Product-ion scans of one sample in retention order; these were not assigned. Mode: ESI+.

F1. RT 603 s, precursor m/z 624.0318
peaks <- data.frame(mz_values = c(477.988, 540.005, 558.015, 622.029),
  intensity_values = c(5, 13, 4, 100))

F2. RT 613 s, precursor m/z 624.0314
peaks <- data.frame(mz_values = c(393.968, 477.986, 540.005, 558.015, 622.028),
  intensity_values = c(4, 5, 13, 4, 100))

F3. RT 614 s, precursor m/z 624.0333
peaks <- data.frame(mz_values = c(477.989, 540.004, 558.013, 622.029),
  intensity_values = c(6, 15, 5, 100))

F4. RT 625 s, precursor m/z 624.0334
peaks <- data.frame(mz_values = c(393.968, 477.988, 540.006, 558.015, 622.029),
  intensity_values = c(4, 6, 15, 5, 100))

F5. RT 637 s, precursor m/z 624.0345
peaks <- data.frame(mz_values = c(477.988, 540.006, 558.016, 622.029),
  intensity_values = c(5, 12, 5, 100))

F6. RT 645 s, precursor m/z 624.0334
peaks <- data.frame(mz_values = c(393.967, 477.987, 540.005, 558.014, 622.029),
  intensity_values = c(4, 6, 15, 5, 100))

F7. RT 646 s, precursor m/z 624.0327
peaks <- data.frame(mz_values = c(393.969, 477.987, 540.005, 558.016, 622.029),
  intensity_values = c(4, 7, 13, 5, 100))

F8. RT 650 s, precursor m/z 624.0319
peaks <- data.frame(mz_values = c(393.970, 477.988, 540.005, 558.017, 622.029),
  intensity_values = c(4, 5, 13, 4, 100))

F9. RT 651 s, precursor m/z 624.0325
peaks <- data.frame(mz_values = c(477.986, 540.004, 558.015, 622.029),
  intensity_values = c(7, 11, 4, 100))

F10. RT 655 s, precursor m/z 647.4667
peaks <- data.frame(mz_values = c(152.057, 182.024, 194.950, 209.135, 213.036, 223.119, 308.183, 314.116, 317.929, 320.091, 362.278, 367.209, 407.753, 421.858, 422.740, 429.766, 483.708, 491.077, 572.023, 584.407, 641.334, 647.468),
  intensity_values = c(10, 7, 9, 11, 8, 8, 9, 9, 8, 8, 8, 10, 8, 8, 9, 8, 11, 8, 8, 8, 8, 100))

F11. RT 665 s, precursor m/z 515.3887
peaks <- data.frame(mz_values = c(133.973, 156.947, 172.142, 195.981, 206.891, 227.944, 228.944, 247.897, 253.195, 253.974, 266.113, 279.930, 297.951, 330.257, 347.283, 361.820, 380.287, 433.119, 496.727, 509.304, 513.345, 515.389),
  intensity_values = c(12, 11, 12, 11, 12, 11, 11, 16, 11, 12, 12, 12, 12, 10, 11, 14, 11, 13, 12, 12, 11, 100))

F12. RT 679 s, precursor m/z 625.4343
peaks <- data.frame(mz_values = c(393.967, 477.989, 540.004, 558.017, 622.028, 623.031),
  intensity_values = c(4, 7, 16, 5, 100, 37))

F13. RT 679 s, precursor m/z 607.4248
peaks <- data.frame(mz_values = c(113.976, 127.993, 138.011, 141.971, 142.006, 170.001, 171.003, 173.004, 173.999, 184.017, 188.011, 198.029, 202.027, 212.045, 240.078, 308.142, 310.158, 311.166, 312.173, 329.176, 347.187, 351.224),
  intensity_values = c(20, 19, 23, 19, 27, 56, 21, 18, 41, 55, 82, 30, 18, 27, 22, 19, 100, 33, 34, 31, 36, 18))

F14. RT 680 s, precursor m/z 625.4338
peaks <- data.frame(mz_values = c(393.968, 413.976, 455.986, 475.991, 477.987, 540.003, 541.010, 558.012, 622.028, 623.030),
  intensity_values = c(6, 5, 5, 5, 5, 19, 6, 5, 100, 41))

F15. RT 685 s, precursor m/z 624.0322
peaks <- data.frame(mz_values = c(477.989, 540.006, 558.016, 622.029),
  intensity_values = c(5, 11, 4, 100))

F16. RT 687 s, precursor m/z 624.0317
peaks <- data.frame(mz_values = c(477.988, 540.003, 558.014, 622.028),
  intensity_values = c(6, 13, 5, 100))

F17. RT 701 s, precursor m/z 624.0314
peaks <- data.frame(mz_values = c(475.993, 477.986, 540.005, 558.014, 622.029),
  intensity_values = c(5, 5, 15, 5, 100))

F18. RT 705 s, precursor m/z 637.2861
peaks <- data.frame(mz_values = c(91.049, 147.113, 151.030, 189.160, 239.045, 260.982, 295.096, 337.015, 355.025, 357.949, 361.274, 393.074, 394.076, 469.112, 525.165, 526.167, 527.172, 581.225, 581.329, 582.228, 583.228, 637.287),
  intensity_values = c(4, 15, 4, 7, 8, 6, 5, 41, 6, 5, 4, 52, 7, 8, 47, 13, 5, 100, 5, 36, 8, 53))

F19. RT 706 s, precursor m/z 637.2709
peaks <- data.frame(mz_values = c(147.109, 239.032, 337.004, 338.010, 393.064, 394.068, 469.089, 525.150, 526.156, 527.151, 581.212, 582.214, 583.217, 637.270),
  intensity_values = c(9, 6, 39, 6, 32, 9, 6, 47, 16, 4, 100, 24, 9, 28))

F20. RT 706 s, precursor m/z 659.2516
peaks <- data.frame(mz_values = c(113.968, 136.070, 138.048, 144.859, 170.000, 187.067, 268.087, 314.815, 319.140, 327.198, 329.164, 336.985, 364.665, 405.031, 430.680, 539.208, 577.646, 599.515, 616.401, 638.270, 657.407, 659.252),
  intensity_values = c(9, 5, 5, 6, 6, 5, 5, 5, 5, 6, 5, 6, 6, 5, 5, 5, 5, 5, 5, 5, 5, 100))

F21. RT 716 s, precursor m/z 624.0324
peaks <- data.frame(mz_values = c(475.991, 477.988, 540.005, 558.013, 622.029),
  intensity_values = c(4, 5, 13, 4, 100))

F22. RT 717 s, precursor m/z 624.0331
peaks <- data.frame(mz_values = c(477.988, 540.005, 622.029),
  intensity_values = c(6, 14, 100))

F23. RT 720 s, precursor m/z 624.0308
peaks <- data.frame(mz_values = c(477.988, 540.004, 558.017, 622.029),
  intensity_values = c(6, 16, 6, 100))

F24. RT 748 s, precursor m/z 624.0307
peaks <- data.frame(mz_values = c(393.969, 477.988, 540.004, 558.014, 622.027),
  intensity_values = c(4, 6, 13, 5, 100))

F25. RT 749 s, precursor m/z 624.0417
peaks <- data.frame(mz_values = c(477.995, 540.012, 558.024, 622.038),
  intensity_values = c(5, 12, 5, 100))

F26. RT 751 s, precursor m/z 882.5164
peaks <- data.frame(mz_values = c(184.075, 208.004, 221.049, 243.030, 259.110, 268.007, 283.025, 303.367, 305.988, 306.981, 343.278, 353.186, 376.153, 497.277, 501.979, 502.338, 504.347, 578.555, 604.551, 605.569, 731.456, 882.510),
  intensity_values = c(11, 11, 13, 12, 12, 10, 25, 16, 100, 13, 10, 11, 11, 11, 12, 12, 13, 15, 11, 12, 11, 31))

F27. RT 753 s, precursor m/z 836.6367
peaks <- data.frame(mz_values = c(105.089, 146.983, 163.156, 168.070, 184.076, 185.080, 204.091, 208.002, 262.838, 357.201, 489.237, 651.553, 652.544, 653.562, 655.584, 776.536, 777.579, 833.620, 834.613, 836.630),
  intensity_values = c(5, 11, 6, 4, 100, 13, 7, 5, 4, 4, 4, 4, 7, 12, 6, 4, 6, 5, 4, 7))

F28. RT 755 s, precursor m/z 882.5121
peaks <- data.frame(mz_values = c(168.071, 175.035, 184.076, 232.934, 243.056, 283.024, 305.986, 306.987, 313.279, 368.934, 424.755, 466.412, 478.344, 497.284, 498.264, 506.362, 509.711, 564.757, 602.289, 850.275, 880.531, 882.513),
  intensity_values = c(6, 7, 15, 7, 9, 9, 100, 12, 9, 8, 8, 6, 8, 6, 7, 6, 8, 7, 6, 8, 6, 17))

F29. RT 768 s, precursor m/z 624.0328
peaks <- data.frame(mz_values = c(477.988, 540.005, 558.016, 622.029),
  intensity_values = c(7, 14, 5, 100))

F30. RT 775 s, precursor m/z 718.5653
peaks <- data.frame(mz_values = c(111.146, 124.995, 184.069, 185.075, 247.166, 264.259, 282.291, 486.685, 538.517, 579.519, 620.275, 718.569),
  intensity_values = c(4, 4, 100, 10, 4, 5, 5, 4, 5, 12, 6, 12))

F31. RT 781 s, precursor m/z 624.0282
peaks <- data.frame(mz_values = c(477.985, 540.001, 558.012, 622.025),
  intensity_values = c(5, 13, 4, 100))

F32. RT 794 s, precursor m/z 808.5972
peaks <- data.frame(mz_values = c(125.001, 146.985, 184.076, 185.078, 208.000, 361.271, 603.541, 625.532, 626.531, 627.548, 749.520, 751.528, 808.599),
  intensity_values = c(7, 24, 100, 6, 5, 6, 5, 11, 9, 6, 7, 5, 7))

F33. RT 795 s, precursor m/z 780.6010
peaks <- data.frame(mz_values = c(88.878, 146.985, 180.092, 184.076, 185.080, 185.136, 204.189, 264.273, 265.250, 284.816, 286.819, 337.271, 361.278, 364.299, 389.315, 390.312, 392.293, 420.330, 577.531, 599.528, 640.592, 723.507),
  intensity_values = c(10, 29, 10, 100, 20, 10, 11, 14, 11, 11, 10, 17, 10, 13, 39, 22, 11, 15, 13, 15, 12, 18))

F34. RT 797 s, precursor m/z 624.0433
peaks <- data.frame(mz_values = c(455.994, 477.997, 540.014, 558.024, 622.039),
  intensity_values = c(4, 8, 15, 6, 100))

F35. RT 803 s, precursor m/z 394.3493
peaks <- data.frame(mz_values = c(125.005, 134.096, 140.985, 149.968, 153.026, 156.981, 184.074, 185.008, 187.030, 189.006, 193.050, 199.026, 204.094, 206.113, 238.817, 245.072, 252.876, 264.268, 322.254, 323.265, 366.673, 394.350),
  intensity_values = c(3, 18, 6, 4, 3, 4, 11, 7, 3, 5, 4, 4, 4, 4, 4, 3, 3, 8, 5, 8, 4, 100))

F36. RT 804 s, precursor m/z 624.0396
peaks <- data.frame(mz_values = c(393.973, 477.992, 540.010, 558.021, 622.034),
  intensity_values = c(5, 6, 14, 5, 100))

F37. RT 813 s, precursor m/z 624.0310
peaks <- data.frame(mz_values = c(475.992, 477.987, 540.004, 622.028),
  intensity_values = c(4, 7, 13, 100))

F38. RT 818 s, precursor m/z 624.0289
peaks <- data.frame(mz_values = c(393.966, 477.985, 540.002, 558.011, 622.026),
  intensity_values = c(4, 5, 15, 5, 100))

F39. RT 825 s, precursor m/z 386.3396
peaks <- data.frame(mz_values = c(97.100, 107.967, 121.103, 124.085, 135.133, 158.961, 177.160, 184.166, 184.890, 185.896, 227.218, 229.059, 237.174, 241.189, 246.067, 252.880, 330.276, 370.310, 371.307, 383.321, 384.276, 386.340),
  intensity_values = c(9, 13, 8, 12, 12, 7, 9, 9, 9, 7, 8, 12, 8, 8, 8, 11, 10, 15, 7, 8, 9, 100))

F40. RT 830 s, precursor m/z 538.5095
peaks <- data.frame(mz_values = c(252.262, 264.264, 265.267, 282.274, 283.277, 520.500),
  intensity_values = c(18, 100, 23, 22, 8, 4))

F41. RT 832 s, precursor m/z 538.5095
peaks <- data.frame(mz_values = c(121.099, 236.235, 252.263, 253.268, 256.259, 263.750, 264.263, 265.266, 266.266, 282.271, 283.276, 327.217, 520.502, 536.317),
  intensity_values = c(6, 6, 25, 7, 5, 4, 100, 24, 5, 32, 5, 4, 4, 6))

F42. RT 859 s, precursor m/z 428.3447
peaks <- data.frame(mz_values = c(158.951, 159.944, 184.871, 184.969, 190.884, 198.038, 201.062, 226.929, 233.091, 245.146, 255.031, 258.008, 293.088, 294.911, 303.108, 316.165, 327.187, 357.395, 370.301, 373.186, 426.362, 428.345),
  intensity_values = c(8, 7, 5, 5, 5, 5, 5, 12, 5, 5, 5, 5, 5, 14, 6, 6, 7, 6, 8, 7, 5, 100))

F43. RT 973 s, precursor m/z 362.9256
peaks <- data.frame(mz_values = c(52.927, 121.031, 133.107, 154.000, 155.107, 158.963, 159.966, 162.061, 171.179, 191.148, 196.865, 213.133, 226.949, 227.024, 238.097, 238.877, 250.937, 256.130, 259.863, 279.146, 289.030, 361.149),
  intensity_values = c(7, 8, 7, 7, 11, 100, 12, 8, 7, 8, 7, 8, 23, 7, 12, 7, 9, 7, 8, 7, 10, 8))

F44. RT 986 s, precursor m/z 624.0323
peaks <- data.frame(mz_values = c(477.987, 540.003, 558.015, 622.028),
  intensity_values = c(5, 11, 5, 100))

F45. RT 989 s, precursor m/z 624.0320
peaks <- data.frame(mz_values = c(477.988, 540.005, 558.016, 622.029),
  intensity_values = c(5, 14, 5, 100))

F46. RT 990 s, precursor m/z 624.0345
peaks <- data.frame(mz_values = c(393.968, 540.004, 558.015, 622.030),
  intensity_values = c(4, 11, 5, 100))

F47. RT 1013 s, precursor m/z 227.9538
peaks <- data.frame(mz_values = c(63.931, 97.967, 100.931, 100.948, 101.964, 105.934, 107.074, 109.967, 115.984, 117.934, 118.941, 127.965, 128.950, 131.968, 135.948, 143.960, 145.928, 163.939, 167.912, 170.908, 186.951, 208.878),
  intensity_values = c(14, 39, 54, 17, 12, 28, 13, 11, 13, 40, 47, 13, 26, 11, 34, 14, 100, 89, 14, 13, 20, 16))

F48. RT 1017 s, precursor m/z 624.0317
peaks <- data.frame(mz_values = c(477.987, 540.004, 622.029),
  intensity_values = c(5, 13, 100))

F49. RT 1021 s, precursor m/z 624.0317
peaks <- data.frame(mz_values = c(477.986, 540.004, 622.029),
  intensity_values = c(5, 11, 100))

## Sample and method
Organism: Homo sapiens
Instrument: maXis
Method: aqueous extract, maXis
Material: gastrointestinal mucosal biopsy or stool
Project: Human dataset
